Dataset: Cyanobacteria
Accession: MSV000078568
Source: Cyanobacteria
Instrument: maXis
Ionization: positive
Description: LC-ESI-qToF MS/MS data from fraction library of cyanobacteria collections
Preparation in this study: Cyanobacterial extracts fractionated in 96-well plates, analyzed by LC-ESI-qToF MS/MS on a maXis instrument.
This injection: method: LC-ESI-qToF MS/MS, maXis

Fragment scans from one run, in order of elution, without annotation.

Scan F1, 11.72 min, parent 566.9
113.6 6
159.0 22
226.9 65
228.9 6
270.9 7
294.9 20
330.8 6
352.8 7
362.9 100
363.9 15
430.9 48
431.9 14
563.4 6
564.4 7
564.6 7
564.6 8
565.4 7
566.6 12

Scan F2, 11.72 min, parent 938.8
159.0 16
226.9 100
228.0 21
243.9 10
272.2 10
294.9 15
330.3 10
362.9 20
363.0 14
363.9 11
397.0 10
428.9 9
430.9 12
498.9 16
566.9 14
634.9 28
770.8 22
935.7 11

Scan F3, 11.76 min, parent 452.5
159.0 6
216.2 9
227.0 20
315.0 7
317.9 7
328.2 9
362.9 6
370.0 7
373.0 7
383.2 6
387.1 7
405.9 7
436.4 8
450.2 10
450.5 6
452.5 100
452.6 6
452.8 12

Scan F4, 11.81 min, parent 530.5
122.1 5
159.0 12
226.9 16
227.9 5
268.3 5
350.9 4
362.9 4
398.4 4
460.8 4
484.0 6
488.5 5
494.6 5
527.3 6
528.5 4
528.5 7
530.4 5
530.5 5
530.5 100

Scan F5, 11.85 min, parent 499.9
48.7 7
73.3 5
130.2 6
159.0 32
184.9 10
201.0 4
227.0 100
228.0 5
229.0 7
240.3 6
297.9 4
362.9 12
388.8 4
430.9 9
431.9 5
496.6 11
497.2 4
497.6 7

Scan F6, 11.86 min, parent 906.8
53.9 8
159.0 21
227.0 100
265.1 8
294.9 15
321.2 7
362.9 24
396.4 8
430.9 11
498.9 22
566.9 19
567.9 11
625.3 9
634.9 35
702.9 18
770.9 18
903.5 7
906.8 10

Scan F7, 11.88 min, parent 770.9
159.0 37
160.0 11
222.2 12
226.9 100
263.1 12
264.1 11
330.1 10
336.9 11
362.9 48
363.9 14
392.9 11
430.9 46
498.9 83
566.9 51
634.9 12
636.9 12
702.9 24
703.9 10

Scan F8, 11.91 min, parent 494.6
159.0 4
226.9 8
229.7 1
236.1 2
256.3 1
270.3 2
283.1 1
294.9 1
351.0 1
362.9 3
413.3 2
451.8 2
492.5 2
492.6 2
494.3 2
494.4 2
494.6 100
494.9 1

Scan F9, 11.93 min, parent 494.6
96.0 1
115.2 1
159.0 2
216.2 1
226.6 1
226.9 18
242.3 2
249.0 1
254.3 1
270.3 2
294.9 1
348.7 1
362.9 2
453.8 1
473.1 1
489.8 1
492.7 1
494.6 100

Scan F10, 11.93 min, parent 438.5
146.1 10
149.0 9
214.2 13
216.9 9
263.1 9
274.1 10
276.1 8
301.2 9
392.3 9
406.2 13
435.2 11
438.5 100
438.6 5
438.8 11

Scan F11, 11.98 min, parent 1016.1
159.0 18
200.9 8
226.9 12
294.9 8
333.0 7
362.9 10
458.4 7
468.5 8
508.5 100
508.7 9
509.5 37
509.7 7
510.6 9
566.9 8
770.9 7
920.1 7
964.7 9
964.8 8

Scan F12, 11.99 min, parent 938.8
133.0 11
159.0 11
200.9 10
226.9 100
305.2 9
362.9 14
364.9 10
397.1 9
430.9 26
498.9 14
566.9 18
567.8 9
570.9 8
634.9 12
702.9 9
770.9 17
813.8 8
838.8 11

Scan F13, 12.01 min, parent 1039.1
159.0 16
226.9 63
362.9 42
430.9 26
498.9 11
530.5 100
531.5 56
634.9 23
770.8 13
834.3 10
837.1 11
838.8 46
872.8 11
906.8 16
907.8 21
940.8 10
1015.1 10
1039.1 10

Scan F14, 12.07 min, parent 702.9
102.5 5
157.0 5
159.0 18
213.3 5
226.9 49
242.9 5
263.1 6
294.9 7
362.9 31
430.9 100
431.9 11
466.7 6
498.9 43
500.9 5
566.9 28
596.8 6
634.9 10
702.9 6

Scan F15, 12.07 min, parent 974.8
227.0 100
228.0 21
294.9 15
301.2 11
359.9 10
362.9 35
364.9 15
392.4 11
430.9 21
464.5 9
566.9 10
634.9 11
702.9 24
770.9 18
806.4 9
838.8 33
931.6 9
974.8 17

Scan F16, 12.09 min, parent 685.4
149.0 2
159.0 2
177.1 1
227.0 2
264.7 2
326.9 2
340.4 2
352.9 1
362.9 3
381.3 1
474.4 1
510.9 2
566.9 2
634.9 1
641.8 2
683.6 2
685.4 100
685.8 1

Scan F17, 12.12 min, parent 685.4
226.9 1
430.9 1
685.4 100
685.6 1

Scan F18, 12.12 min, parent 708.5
227.0 11
235.0 7
334.2 8
439.2 22
440.2 9
452.2 7
495.3 100
496.3 50
497.3 10
551.3 47
552.3 39
553.3 11
607.4 14
608.4 9
663.5 47
664.5 21
705.5 12
708.5 90

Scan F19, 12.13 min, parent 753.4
57.5 11
159.0 10
226.9 25
227.0 8
249.2 10
423.2 10
474.4 10
476.0 9
500.9 9
584.4 10
685.4 100
686.4 76
687.4 19
703.5 11
727.5 9
749.5 13
753.4 18
753.5 12

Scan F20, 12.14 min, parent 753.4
48.6 5
159.0 5
227.0 12
353.8 6
362.9 9
379.9 5
488.9 5
567.9 4
626.8 5
634.9 5
685.2 5
685.4 100
686.4 41
687.4 10
690.6 5
712.4 6
726.5 7
753.4 19

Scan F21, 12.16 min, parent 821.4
159.0 8
164.1 8
178.3 8
227.0 32
228.0 8
230.9 8
301.2 9
362.9 14
379.0 8
393.3 8
430.9 15
437.1 7
488.8 8
651.8 7
685.1 8
685.4 100
686.4 39
687.4 14

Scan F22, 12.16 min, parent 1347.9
227.0 5
498.9 6
685.4 100
686.4 56
687.4 14
688.5 5
703.4 4
726.5 4
1347.9 19
1348.0 4

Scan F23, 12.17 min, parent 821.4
157.2 6
158.2 6
159.1 7
162.1 6
227.0 17
257.0 8
362.9 6
430.9 8
459.9 6
515.9 7
616.9 7
685.4 100
685.5 6
686.4 14
687.5 13
688.4 6
702.9 7
819.0 7

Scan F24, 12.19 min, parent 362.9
85.0 7
125.8 7
141.5 6
158.9 5
159.0 50
160.0 11
227.0 100
228.0 5
360.2 8
360.3 5
361.1 4
361.2 4
361.3 5

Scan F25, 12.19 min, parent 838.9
63.7 7
159.0 19
159.0 8
173.1 9
174.1 8
175.1 12
178.2 8
179.1 7
227.0 100
362.9 32
430.9 26
498.9 19
566.9 36
567.9 16
634.9 19
686.4 9
702.9 34
703.9 22

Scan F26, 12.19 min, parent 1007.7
227.0 60
268.3 11
345.2 9
347.2 9
348.3 12
349.2 11
362.9 16
430.9 11
634.9 9
685.4 19
702.9 10
729.5 17
730.5 14
770.9 9
838.8 15
839.4 10
963.2 9
1007.7 100

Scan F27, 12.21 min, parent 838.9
63.9 7
74.7 10
79.7 6
159.0 22
177.1 11
227.0 100
228.0 10
294.9 8
362.9 18
430.9 25
498.9 11
566.9 36
567.9 8
634.9 15
702.9 21
703.9 18
770.9 7
838.8 8

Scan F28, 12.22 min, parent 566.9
159.0 41
160.0 9
161.0 8
192.1 10
227.0 100
228.0 7
244.1 8
282.3 8
293.3 7
294.9 34
362.9 85
363.9 8
364.9 7
430.9 47
498.9 12
530.5 7
564.4 8
566.6 18

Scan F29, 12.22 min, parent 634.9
155.1 9
159.0 55
184.9 8
227.0 100
229.0 8
243.9 8
294.9 27
295.2 8
296.9 11
362.9 53
363.9 13
430.9 66
431.9 14
460.9 8
464.5 8
498.9 19
585.9 9
632.4 13

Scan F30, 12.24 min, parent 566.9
91.0 14
96.8 9
159.0 41
227.0 99
228.0 16
294.9 22
362.9 100
363.9 17
364.9 13
430.9 55
431.9 7
530.5 11
532.4 9
564.6 9
564.7 9
566.6 12
566.6 13
566.9 9

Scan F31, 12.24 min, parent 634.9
159.0 43
192.6 10
227.0 100
227.0 11
228.0 9
228.0 9
255.3 10
294.9 14
315.9 9
362.9 55
363.9 14
366.4 8
430.9 82
431.9 9
498.9 15
524.8 8
566.9 11
632.5 8

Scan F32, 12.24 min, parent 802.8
136.1 16
137.1 10
140.1 9
146.1 55
159.0 23
159.0 9
227.0 100
265.2 9
295.0 10
362.9 26
430.9 36
498.9 16
566.9 15
634.9 8
702.9 10
760.8 9
770.9 11
798.6 9

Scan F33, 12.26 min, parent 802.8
74.0 10
86.7 8
100.1 8
136.1 11
137.1 14
139.1 9
146.1 35
159.0 13
165.2 9
227.0 100
362.9 27
430.9 39
498.9 14
499.9 8
523.6 9
566.9 10
634.9 10
637.4 8

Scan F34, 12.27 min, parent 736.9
227.0 100
362.9 21
364.9 9
430.9 40
437.2 10
463.2 10
464.5 10
482.8 9
498.9 13
499.9 10
520.6 11
566.9 19
634.9 14
663.5 10
678.8 12
733.8 15
736.5 13
736.7 8

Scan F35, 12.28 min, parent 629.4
140.1 9
159.0 23
226.9 49
285.0 9
340.3 9
362.9 18
430.9 10
439.2 9
498.9 10
530.5 11
531.5 8
532.5 9
560.5 8
625.6 9
626.7 12
626.9 9
629.4 100
629.7 9

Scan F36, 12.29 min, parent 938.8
159.0 19
227.0 100
278.2 12
329.2 9
362.9 37
364.9 9
392.9 9
430.9 25
498.9 12
523.6 9
634.9 12
702.9 10
770.8 19
802.8 11
851.7 9
873.4 9
935.5 12
935.7 14

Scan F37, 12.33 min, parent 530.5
159.0 12
201.0 6
226.9 32
228.0 5
320.9 6
362.9 9
396.2 7
430.9 5
470.0 7
528.5 9
528.8 6
530.5 100

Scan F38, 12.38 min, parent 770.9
84.0 6
108.1 6
136.1 6
159.0 31
160.0 5
226.9 100
228.0 6
233.4 6
242.9 6
362.9 42
371.2 5
430.7 7
430.9 46
498.9 53
499.9 6
566.9 24
634.9 12
702.9 11

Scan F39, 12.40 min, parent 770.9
159.0 12
160.0 9
227.0 100
362.9 27
363.9 8
430.9 41
498.9 54
499.9 8
566.9 23
567.9 8
568.9 9
634.9 18
635.9 7
702.9 11
767.5 6
768.1 5
768.5 5
770.9 14

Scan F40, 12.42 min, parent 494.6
91.0 1
142.2 1
159.0 2
185.1 1
227.0 12
242.3 2
243.3 1
270.3 3
294.0 1
294.9 1
315.4 1
362.9 4
372.1 1
381.3 1
430.9 1
455.1 1
461.3 1
494.6 100

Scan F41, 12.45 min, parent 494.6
48.0 1
63.6 1
159.0 4
204.7 1
226.9 9
240.3 2
256.3 1
292.6 1
294.9 3
324.9 1
357.2 1
362.9 3
377.2 1
381.3 3
396.4 1
494.5 2
494.6 100
494.8 2

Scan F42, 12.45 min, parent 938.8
159.0 29
226.9 100
277.2 16
323.1 8
362.9 19
399.2 8
430.9 30
498.9 19
509.3 9
556.8 10
566.9 18
634.9 25
770.9 21
770.9 10
799.5 11
872.8 11
888.3 10
935.7 8

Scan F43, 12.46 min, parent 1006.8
129.1 11
200.9 11
227.0 100
335.3 10
362.9 17
430.9 11
498.9 12
566.9 14
579.1 10
729.5 11
755.5 10
838.8 12
838.9 14
873.3 11
909.0 13
935.9 13
974.3 11
990.7 13

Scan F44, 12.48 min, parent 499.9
159.0 24
226.9 100
228.0 14
255.1 4
263.1 4
268.3 4
294.9 6
295.0 5
304.0 6
313.9 4
320.9 7
362.9 23
430.9 10
485.3 4
496.6 7
497.6 4
498.3 5
499.8 4

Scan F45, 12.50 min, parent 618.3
108.1 9
191.1 8
226.9 14
315.1 68
316.1 10
317.1 25
333.1 100
335.1 72
336.1 8
521.2 55
522.2 32
523.2 35
524.2 15
577.3 92
577.4 9
578.3 33
579.3 19
580.3 11

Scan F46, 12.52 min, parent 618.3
287.1 8
289.1 6
299.0 11
315.1 100
316.1 16
317.1 28
333.1 98
334.1 23
335.1 54
521.2 100
522.2 26
523.2 39
524.2 12
562.3 8
577.3 83
578.3 36
579.3 39
580.3 22
